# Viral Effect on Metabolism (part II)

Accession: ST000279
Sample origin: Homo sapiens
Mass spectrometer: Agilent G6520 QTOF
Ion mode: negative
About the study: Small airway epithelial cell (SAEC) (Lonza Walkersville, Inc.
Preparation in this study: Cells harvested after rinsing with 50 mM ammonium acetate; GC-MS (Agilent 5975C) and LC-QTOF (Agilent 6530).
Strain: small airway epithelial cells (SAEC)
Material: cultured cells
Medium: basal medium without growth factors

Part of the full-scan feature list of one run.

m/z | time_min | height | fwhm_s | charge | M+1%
345.013 | 25.96 | 1.4e3 | 87 | - | -
330.997 | 25.96 | 1.4e3 | 36 | - | -
287.910 | 25.97 | 1.0e3 | 25 | - | -
198.953 | 25.99 | 1.1e3 | 22 | - | -
196.931 | 26.01 | 1.1e3 | 9 | - | -
582.368 | 26.01 | 1.0e3 | 72 | - | -
196.907 | 26.06 | 1.5e3 | 13 | - | -
435.284 | 26.06 | 1.1e3 | 9 | - | -
448.985 | 26.06 | 1.0e3 | 128 | - | -
534.807 | 26.07 | 1.8e3 | 38 | - | -
414.872 | 26.09 | 2.3e3 | 231 | - | -
311.902 | 26.09 | 1.2e3 | 57 | - | -
430.834 | 26.09 | 1.1e3 | 126 | - | -
473.845 | 26.11 | 1.3e3 | 44 | - | -
98.952 | 26.12 | 1.8e3 | 330 | - | -
352.857 | 26.16 | 2.7e3 | 146 | - | -
263.039 | 26.19 | 1.6e3 | 67 | - | -
176.977 | 26.19 | 1.2e3 | 18 | - | -
195.032 | 26.19 | 1.1e3 | 39 | - | -
293.891 | 26.26 | 2.4e3 | 105 | - | -
500.838 | 26.26 | 1.1e3 | 21 | - | -
274.881 | 26.27 | 2.7e3 | 206 | - | -
312.901 | 26.27 | 1.2e3 | 26 | - | -
591.335 | 26.29 | 1.2e3 | 110 | - | -
259.921 | 26.31 | 2.0e3 | 283 | - | -
275.105 | 26.31 | 1.2e3 | 14 | - | -
338.896 | 26.32 | 3.1e3 | 245 | - | -
412.824 | 26.32 | 1.7e3 | 51 | - | -
214.914 | 26.34 | 2.4e3 | 199 | - | -
345.011 | 26.37 | 1.4e3 | 7 | - | -
288.910 | 26.39 | 2.1e3 | 28 | - | -
134.971 | 26.39 | 1.7e3 | 124 | - | -
364.888 | 26.41 | 1.5e3 | 114 | - | -
286.047 | 26.41 | 1.2e3 | 101 | - | -
234.922 | 26.42 | 3.7e3 | 268 | - | -
137.936 | 26.44 | 1.9e3 | 186 | - | -
253.215 | 26.46 | 1.1e3 | 8 | - | -
198.955 | 26.47 | 1.1e3 | 24 | - | -
196.905 | 26.49 | 1.7e3 | 28 | - | -
271.081 | 26.49 | 1.2e3 | 14 | - | -
134.973 | 26.51 | 1.4e3 | 9 | - | -
186.974 | 26.52 | 3.5e3 | 115 | - | -
254.908 | 26.52 | 1.1e3 | 9 | - | -
608.379 | 26.52 | 1.0e3 | 47 | - | -
249.029 | 26.54 | 2.1e3 | 7 | - | -
260.919 | 26.54 | 1.4e3 | 28 | - | -
583.334 | 26.56 | 1.3e3 | 19 | - | -
257.924 | 26.57 | 2.6e3 | 300 | - | -
312.987 | 26.59 | 2.6e3 | 100 | - | -
783.440 | 26.59 | 1.3e3 | 39 | - | -
419.273 | 26.59 | 1.2e3 | 16 | - | -
307.014 | 26.59 | 1.2e3 | 30 | - | -
345.013 | 26.62 | 1.8e3 | 19 | - | -
138.939 | 26.64 | 1.9e3 | 40 | - | -
417.273 | 26.64 | 1.2e3 | 8 | - | -
274.050 | 26.64 | 1.0e3 | 16 | - | -
195.031 | 26.64 | 1.0e3 | 24 | - | -
168.964 | 26.66 | 1.5e3 | 55 | - | -
307.008 | 26.66 | 1.1e3 | 10 | - | -
584.327 | 26.69 | 1.1e3 | 18 | - | -
490.305 | 26.71 | 1.2e3 | 12 | - | -
253.069 | 26.72 | 2.3e3 | 76 | - | -
134.973 | 26.72 | 1.7e3 | 31 | - | -
207.199 | 26.72 | 1.2e3 | 78 | - | -
625.387 | 26.74 | 1.3e3 | 18 | - | -
192.070 | 26.76 | 1.7e3 | 53 | - | -
515.267 | 26.76 | 1.5e3 | 13 | - | -
446.276 | 26.76 | 1.2e3 | 33 | - | -
627.365 | 26.76 | 1.1e3 | 29 | - | -
450.313 | 26.77 | 3.1e3 | 40 | - | -
755.458 | 26.77 | 1.9e3 | 49 | - | -
313.237 | 26.77 | 1.2e3 | 8 | - | -
263.042 | 26.77 | 1.2e3 | 17 | - | -
571.242 | 26.77 | 1.1e3 | 30 | - | -
230.988 | 26.79 | 3.4e3 | 36 | - | -
304.171 | 26.79 | 2.1e3 | 45 | - | -
409.277 | 26.79 | 1.8e3 | 43 | - | -
502.349 | 26.79 | 1.2e3 | 25 | - | -
318.261 | 26.81 | 3.0e3 | 35 | - | -
391.250 | 26.81 | 2.7e3 | 43 | - | -
423.276 | 26.81 | 2.1e3 | 48 | 1 | 43
445.287 | 26.81 | 1.8e3 | 26 | - | -
301.235 | 26.81 | 1.8e3 | 31 | - | -
931.825 | 26.81 | 1.5e3 | 5 | - | -
271.078 | 26.81 | 1.5e3 | 14 | - | -
517.287 | 26.81 | 1.4e3 | 30 | - | -
773.468 | 26.81 | 1.3e3 | 30 | - | -
451.311 | 26.81 | 1.1e3 | 37 | - | -
470.253 | 26.81 | 1.1e3 | 21 | - | -
263.105 | 26.81 | 1.0e3 | 24 | - | -
565.323 | 26.82 | 2.2e3 | 41 | - | -
475.301 | 26.82 | 2.1e3 | 48 | - | -
220.067 | 26.82 | 1.4e3 | 19 | - | -
254.025 | 26.82 | 1.3e3 | 7 | - | -
775.433 | 26.82 | 1.3e3 | 47 | 1 | 62
232.179 | 26.82 | 1.2e3 | 24 | - | -
278.154 | 26.82 | 1.2e3 | 37 | - | -
515.277 | 26.82 | 1.2e3 | 20 | - | -
478.313 | 26.82 | 1.1e3 | 6 | - | -
548.295 | 26.82 | 1.0e3 | 24 | - | -
619.337 | 26.82 | 1.0e3 | 13 | 1 | 63
299.221 | 26.82 | 1.0e3 | 13 | - | -
271.030 | 26.84 | 3.2e3 | 110 | - | -
499.276 | 26.84 | 1.9e3 | 22 | - | -
477.329 | 26.84 | 1.9e3 | 44 | - | -
347.212 | 26.84 | 1.9e3 | 45 | - | -
255.023 | 26.84 | 1.6e3 | 73 | - | -
392.242 | 26.84 | 1.4e3 | 37 | - | -
593.337 | 26.84 | 1.3e3 | 36 | - | -
564.344 | 26.84 | 1.3e3 | 43 | - | -
584.336 | 26.84 | 1.2e3 | 34 | - | -
492.331 | 26.84 | 1.2e3 | 8 | - | -
361.192 | 26.84 | 1.2e3 | 28 | - | -
389.267 | 26.84 | 1.1e3 | 34 | - | -
603.346 | 26.84 | 1.1e3 | 41 | - | -
463.294 | 26.86 | 3.2e3 | 43 | - | -
599.378 | 26.86 | 3.2e3 | 41 | 1 | 44
1120.357 | 26.86 | 2.8e3 | 14 | - | -
1088.316 | 26.86 | 2.8e3 | 6 | - | -
344.993 | 26.86 | 2.8e3 | 18 | - | -
583.342 | 26.86 | 2.7e3 | 41 | - | -
1088.409 | 26.86 | 2.6e3 | 9 | - | -
460.307 | 26.86 | 1.6e3 | 45 | - | -
286.048 | 26.86 | 1.6e3 | 42 | - | -
415.278 | 26.86 | 1.5e3 | 42 | - | -
566.314 | 26.86 | 1.5e3 | 40 | - | -
635.361 | 26.86 | 1.5e3 | 36 | - | -
1088.916 | 26.86 | 1.3e3 | 14 | - | -
650.416 | 26.86 | 1.2e3 | 28 | - | -
601.346 | 26.86 | 1.2e3 | 19 | - | -
431.273 | 26.86 | 1.1e3 | 33 | - | -
430.249 | 26.86 | 1.1e3 | 42 | - | -
487.647 | 26.86 | 1.0e3 | 9 | - | -
471.269 | 26.86 | 1.0e3 | 6 | - | -
365.231 | 26.87 | 2.6e3 | 45 | - | -
364.238 | 26.87 | 2.5e3 | 44 | - | -
624.405 | 26.87 | 2.1e3 | 38 | - | -
462.291 | 26.87 | 1.5e3 | 20 | - | -
1119.687 | 26.87 | 1.5e3 | 11 | - | -
1088.003 | 26.87 | 1.5e3 | 12 | 1 | 62
236.177 | 26.87 | 1.4e3 | 27 | - | -
1088.808 | 26.87 | 1.4e3 | 10 | - | -
287.222 | 26.87 | 1.4e3 | 26 | - | -
1008.108 | 26.87 | 1.3e3 | 15 | - | -
511.285 | 26.87 | 1.3e3 | 16 | 1 | 49
757.427 | 26.87 | 1.3e3 | 32 | - | -
420.260 | 26.87 | 1.3e3 | 39 | - | -
621.359 | 26.87 | 1.1e3 | 10 | - | -
383.122 | 26.87 | 1.0e3 | 19 | - | -
473.282 | 26.89 | 3.5e3 | 43 | 1 | 47
1120.242 | 26.89 | 3.3e3 | 15 | - | -
1120.466 | 26.89 | 2.5e3 | 10 | - | -
1008.024 | 26.89 | 2.0e3 | 10 | - | -
418.253 | 26.89 | 1.9e3 | 48 | - | -
199.170 | 26.89 | 1.5e3 | 28 | - | -
1008.220 | 26.89 | 1.4e3 | 6 | - | -
495.284 | 26.89 | 1.1e3 | 36 | - | -
665.338 | 26.89 | 1.1e3 | 24 | - | -
444.971 | 26.91 | 3.5e3 | 9 | - | -
1120.132 | 26.91 | 3.4e3 | 14 | - | -
430.972 | 26.91 | 2.6e3 | 11 | - | -
448.270 | 26.91 | 2.1e3 | 38 | - | -
271.081 | 26.91 | 1.8e3 | 7 | - | -
180.994 | 26.91 | 1.6e3 | 35 | - | -
406.249 | 26.91 | 1.4e3 | 21 | - | -
538.329 | 26.91 | 1.2e3 | 29 | - | -
591.335 | 26.92 | 3.6e3 | 43 | - | -
494.967 | 26.92 | 2.5e3 | 12 | - | -
489.287 | 26.92 | 2.4e3 | 43 | - | -
563.355 | 26.92 | 1.4e3 | 41 | - | -
492.323 | 26.92 | 1.2e3 | 24 | - | -
501.268 | 26.92 | 1.0e3 | 21 | - | -
544.964 | 26.94 | 2.7e3 | 8 | - | -
594.963 | 26.94 | 2.7e3 | 9 | - | -
644.958 | 26.94 | 2.5e3 | 10 | - | -
480.969 | 26.94 | 2.3e3 | 9 | - | -
500.657 | 26.94 | 2.2e3 | 10 | 2 | 43
497.286 | 26.94 | 1.6e3 | 24 | - | -
625.396 | 26.94 | 1.6e3 | 41 | - | -
432.267 | 26.96 | 2.3e3 | 48 | - | -
419.273 | 26.96 | 1.9e3 | 20 | - | -
530.965 | 26.96 | 1.7e3 | 10 | - | -
404.234 | 26.96 | 1.6e3 | 40 | - | -
663.339 | 26.96 | 1.5e3 | 10 | - | -
337.234 | 26.96 | 1.3e3 | 24 | - | -
464.296 | 26.96 | 1.3e3 | 9 | - | -
485.269 | 26.96 | 1.3e3 | 8 | - | -
580.961 | 26.96 | 1.2e3 | 10 | - | -
617.363 | 26.96 | 1.1e3 | 40 | - | -
451.302 | 26.96 | 1.1e3 | 11 | - | -
637.355 | 26.96 | 1.1e3 | 29 | - | -
307.009 | 26.96 | 1.0e3 | 6 | - | -
414.253 | 26.97 | 2.4e3 | 33 | - | -
592.332 | 26.97 | 2.0e3 | 47 | - | -
263.039 | 26.97 | 1.5e3 | 5 | - | -
437.270 | 26.97 | 1.5e3 | 9 | - | -
457.280 | 26.97 | 1.3e3 | 5 | 1 | 45
663.349 | 26.97 | 1.3e3 | 33 | - | -
694.955 | 26.97 | 1.2e3 | 23 | - | -
574.306 | 26.97 | 1.0e3 | 28 | - | -
487.284 | 26.99 | 2.4e3 | 40 | - | -
291.103 | 26.99 | 2.1e3 | 39 | - | -
254.023 | 26.99 | 1.6e3 | 25 | - | -
474.274 | 26.99 | 1.4e3 | 19 | - | -
406.246 | 26.99 | 1.2e3 | 18 | - | -
465.285 | 26.99 | 1.2e3 | 21 | - | -
253.216 | 27.01 | 1.6e3 | 29 | - | -
462.288 | 27.01 | 1.5e3 | 20 | - | -
352.854 | 27.01 | 1.0e3 | 15 | - | -
293.177 | 27.02 | 2.4e3 | 17 | - | -
297.152 | 27.02 | 2.3e3 | 15 | - | -
621.350 | 27.02 | 1.0e3 | 40 | - | -
235.109 | 27.02 | 1.0e3 | 38 | - | -
241.217 | 27.04 | 2.0e3 | 25 | - | -
178.984 | 27.04 | 1.3e3 | 30 | - | -
341.028 | 27.04 | 1.2e3 | 14 | - | -
470.257 | 27.06 | 1.8e3 | 6 | - | -
307.014 | 27.06 | 1.7e3 | 4 | - | -
261.127 | 27.06 | 1.5e3 | 46 | - | -
490.300 | 27.06 | 1.3e3 | 23 | - | -
513.288 | 27.06 | 1.1e3 | 29 | - | -
275.106 | 27.07 | 2.3e3 | 41 | - | -
205.054 | 27.07 | 1.9e3 | 41 | - | -
271.078 | 27.07 | 1.6e3 | 13 | - | -
311.170 | 27.07 | 1.3e3 | 20 | - | -
483.271 | 27.07 | 1.0e3 | 16 | - | -
168.966 | 27.07 | 1.0e3 | 8 | - | -
284.267 | 27.09 | 2.5e3 | 44 | - | -
132.997 | 27.09 | 1.7e3 | 65 | - | -
116.998 | 27.09 | 1.5e3 | 64 | - | -
194.979 | 27.09 | 1.2e3 | 23 | - | -
268.156 | 27.09 | 1.1e3 | 37 | - | -
650.412 | 27.09 | 1.1e3 | 14 | - | -
262.074 | 27.11 | 1.5e3 | 22 | - | -
446.269 | 27.11 | 1.2e3 | 9 | - | -
369.102 | 27.11 | 1.2e3 | 38 | - | -
488.290 | 27.11 | 1.1e3 | 9 | - | -
269.247 | 27.11 | 1.0e3 | 7 | - | -
171.138 | 27.14 | 2.0e3 | 42 | - | -
365.109 | 27.14 | 1.5e3 | 36 | - | -
881.025 | 27.14 | 1.3e3 | 341 | - | -
388.134 | 27.14 | 1.1e3 | 16 | - | -
471.268 | 27.14 | 1.0e3 | 12 | - | -
157.031 | 27.14 | 1.0e3 | 30 | - | -
234.924 | 27.16 | 1.8e3 | 22 | - | -
318.148 | 27.16 | 1.2e3 | 41 | - | -
209.069 | 27.17 | 3.2e3 | 50 | - | -
383.121 | 27.17 | 1.1e3 | 12 | - | -
191.020 | 27.17 | 1.0e3 | 21 | - | -
196.995 | 27.21 | 2.8e3 | 44 | - | -
143.108 | 27.21 | 1.8e3 | 36 | - | -
345.087 | 27.21 | 1.8e3 | 25 | - | -
445.284 | 27.21 | 1.3e3 | 10 | - | -
263.102 | 27.21 | 1.2e3 | 23 | - | -
968.000 | 27.22 | 2.4e3 | 36 | 1 | 22
351.096 | 27.22 | 2.2e3 | 22 | - | -
210.921 | 27.22 | 2.0e3 | 7 | - | -
327.016 | 27.22 | 2.0e3 | 28 | - | -
220.065 | 27.22 | 1.6e3 | 22 | - | -
195.034 | 27.22 | 1.5e3 | 25 | - | -
307.009 | 27.22 | 1.5e3 | 12 | - | -
501.664 | 27.22 | 1.2e3 | 11 | 2 | 51
214.914 | 27.22 | 1.2e3 | 22 | - | -
404.229 | 27.22 | 1.1e3 | 5 | - | -
515.278 | 27.22 | 1.0e3 | 7 | - | -
361.189 | 27.24 | 1.2e3 | 22 | - | -
474.276 | 27.24 | 1.1e3 | 5 | - | -
215.037 | 27.24 | 1.0e3 | 10 | - | -
120.038 | 27.26 | 2.8e3 | 577 | - | -
202.054 | 27.26 | 2.7e3 | 37 | - | -
334.143 | 27.26 | 1.3e3 | 8 | - | -
276.048 | 27.26 | 1.2e3 | 7 | - | -
423.094 | 27.26 | 1.1e3 | 29 | - | -
339.033 | 27.27 | 2.2e3 | 27 | - | -
263.043 | 27.27 | 1.5e3 | 12 | - | -
235.196 | 27.32 | 3.6e3 | 6 | - | -
408.304 | 27.32 | 3.4e3 | 6 | - | -
447.302 | 27.32 | 3.3e3 | 6 | - | -
339.055 | 27.32 | 3.0e3 | 6 | - | -
271.046 | 27.32 | 2.6e3 | 6 | - | -
194.951 | 27.32 | 2.6e3 | 6 | - | -
197.007 | 27.32 | 2.5e3 | 5 | - | -
473.310 | 27.32 | 2.2e3 | 6 | - | -
286.929 | 27.32 | 2.1e3 | 6 | - | -
138.949 | 27.32 | 2.0e3 | 6 | - | -
208.948 | 27.32 | 1.9e3 | 6 | - | -
205.068 | 27.32 | 1.9e3 | 6 | - | -
755.498 | 27.32 | 1.6e3 | 6 | - | -
565.355 | 27.32 | 1.5e3 | 6 | - | -
341.049 | 27.32 | 1.5e3 | 5 | - | -
306.094 | 27.32 | 1.5e3 | 5 | - | -
444.998 | 27.32 | 1.4e3 | 6 | - | -
445.312 | 27.32 | 1.1e3 | 6 | - | -
122.977 | 27.32 | 1.0e3 | 5 | - | -
293.194 | 27.32 | 1.0e3 | 6 | - | -
530.994 | 27.32 | 1.0e3 | 6 | - | -
331.007 | 27.34 | 3.2e3 | 6 | - | -
582.401 | 27.34 | 2.8e3 | 5 | - | -
233.939 | 27.34 | 2.0e3 | 5 | - | -
391.271 | 27.34 | 1.7e3 | 6 | - | -
171.149 | 27.34 | 1.6e3 | 6 | - | -
143.117 | 27.34 | 1.5e3 | 6 | - | -
489.314 | 27.34 | 1.5e3 | 5 | - | -
487.314 | 27.34 | 1.5e3 | 6 | - | -
262.093 | 27.34 | 1.4e3 | 6 | - | -
365.131 | 27.34 | 1.4e3 | 6 | - | -
404.257 | 27.34 | 1.2e3 | 6 | - | -
1030.410 | 27.34 | 1.2e3 | 6 | 1 | 47
635.401 | 27.34 | 1.1e3 | 6 | - | -
258.937 | 27.36 | 3.0e3 | 6 | - | -
476.362 | 27.36 | 2.5e3 | 6 | - | -
591.367 | 27.36 | 2.3e3 | 5 | 1 | 58
461.319 | 27.36 | 2.2e3 | 6 | - | -
414.277 | 27.36 | 2.2e3 | 6 | - | -
599.413 | 27.36 | 2.0e3 | 6 | 1 | 43
59.019 | 27.36 | 1.8e3 | 6 | - | -
380.998 | 27.36 | 1.8e3 | 6 | - | -
310.920 | 27.36 | 1.7e3 | 5 | - | -
271.098 | 27.36 | 1.7e3 | 6 | - | -
450.338 | 27.36 | 1.6e3 | 6 | - | -
694.992 | 27.36 | 1.2e3 | 4 | - | -
117.008 | 27.36 | 1.2e3 | 6 | - | -
470.279 | 27.36 | 1.1e3 | 4 | - | -
406.270 | 27.36 | 1.0e3 | 5 | - | -
120.027 | 27.36 | 1.0e3 | 6 | - | -
423.302 | 27.36 | 1.0e3 | 6 | - | -
446.298 | 27.36 | 9.9e2 | 6 | - | -
224.180 | 27.36 | 9.9e2 | 6 | - | -
174.070 | 27.37 | 2.8e3 | 6 | - | -
274.070 | 27.37 | 2.1e3 | 6 | - | -
365.245 | 27.37 | 1.9e3 | 8 | - | -
345.109 | 27.37 | 1.8e3 | 6 | - | -
132.945 | 27.37 | 1.7e3 | 6 | - | -
256.251 | 27.37 | 1.6e3 | 6 | - | -
192.082 | 27.37 | 1.6e3 | 6 | - | -
181.006 | 27.37 | 1.6e3 | 6 | - | -
254.039 | 27.37 | 1.4e3 | 6 | - | -
644.993 | 27.37 | 1.4e3 | 6 | - | -
211.078 | 27.37 | 1.3e3 | 6 | - | -
318.168 | 27.37 | 1.3e3 | 5 | - | -
261.144 | 27.37 | 1.3e3 | 6 | - | -
261.071 | 27.37 | 1.1e3 | 5 | - | -
594.995 | 27.37 | 1.0e3 | 6 | - | -
215.050 | 27.39 | 1.1e3 | 6 | - | -
489.285 | 27.44 | 1.7e3 | 6 | - | -
77.040 | 27.44 | 1.5e3 | 22 | - | -
515.179 | 27.44 | 1.3e3 | 8 | - | -
1030.351 | 27.44 | 1.3e3 | 7 | 1 | 38
487.282 | 27.44 | 1.3e3 | 18 | - | -
635.363 | 27.44 | 1.0e3 | 30 | - | -
460.305 | 27.44 | 1.0e3 | 6 | - | -
408.280 | 27.46 | 2.4e3 | 35 | - | -
166.024 | 27.46 | 1.7e3 | 36 | - | -
361.190 | 27.46 | 1.2e3 | 67 | - | -
261.127 | 27.46 | 1.2e3 | 12 | - | -
263.101 | 27.46 | 1.1e3 | 6 | - | -
122.970 | 27.46 | 1.1e3 | 19 | - | -
390.252 | 27.47 | 3.3e3 | 60 | - | -
156.947 | 27.47 | 2.8e3 | 65 | - | -
583.345 | 27.47 | 1.5e3 | 25 | - | -
624.403 | 27.47 | 1.1e3 | 32 | - | -
174.059 | 27.49 | 2.8e3 | 162 | - | -
414.253 | 27.49 | 1.9e3 | 121 | - | -
391.243 | 27.49 | 1.6e3 | 73 | - | -
255.023 | 27.49 | 1.3e3 | 11 | - | -
383.119 | 27.49 | 1.2e3 | 37 | - | -
271.028 | 27.51 | 2.7e3 | 84 | - | -
449.288 | 27.51 | 2.7e3 | 56 | - | -
435.284 | 27.51 | 2.6e3 | 11 | - | -
476.331 | 27.51 | 2.1e3 | 42 | - | -
262.075 | 27.51 | 1.7e3 | 33 | - | -
307.015 | 27.51 | 1.6e3 | 12 | - | -
286.099 | 27.51 | 1.3e3 | 10 | - | -
326.020 | 27.51 | 1.2e3 | 22 | - | -
275.106 | 27.52 | 2.4e3 | 370 | - | -
196.994 | 27.52 | 2.3e3 | 52 | - | -
473.285 | 27.52 | 2.1e3 | 57 | - | -
432.264 | 27.52 | 2.1e3 | 139 | - | -
180.993 | 27.52 | 1.8e3 | 39 | - | -
608.383 | 27.52 | 1.5e3 | 117 | - | -
347.210 | 27.52 | 1.2e3 | 28 | - | -
494.970 | 27.52 | 1.1e3 | 35 | - | -
330.987 | 27.54 | 3.7e3 | 84 | - | -
130.994 | 27.54 | 1.5e3 | 8 | - | -
293.176 | 27.54 | 1.1e3 | 61 | - | -
237.091 | 27.54 | 9.9e2 | 8 | - | -
233.924 | 27.56 | 2.0e3 | 91 | - | -
489.294 | 27.56 | 1.3e3 | 32 | 1 | 49
592.330 | 27.56 | 1.3e3 | 52 | - | -
365.109 | 27.57 | 1.6e3 | 47 | - | -
286.048 | 27.57 | 1.3e3 | 84 | - | -
286.102 | 27.57 | 1.3e3 | 30 | - | -
176.931 | 27.57 | 1.0e3 | 15 | - | -
258.921 | 27.59 | 2.7e3 | 106 | - | -
463.291 | 27.59 | 1.6e3 | 28 | - | -
266.150 | 27.59 | 1.1e3 | 15 | - | -
352.856 | 27.59 | 1.1e3 | 32 | - | -
312.987 | 27.61 | 2.6e3 | 164 | - | -
475.301 | 27.61 | 1.7e3 | 54 | - | -
132.995 | 27.61 | 1.5e3 | 9 | - | -
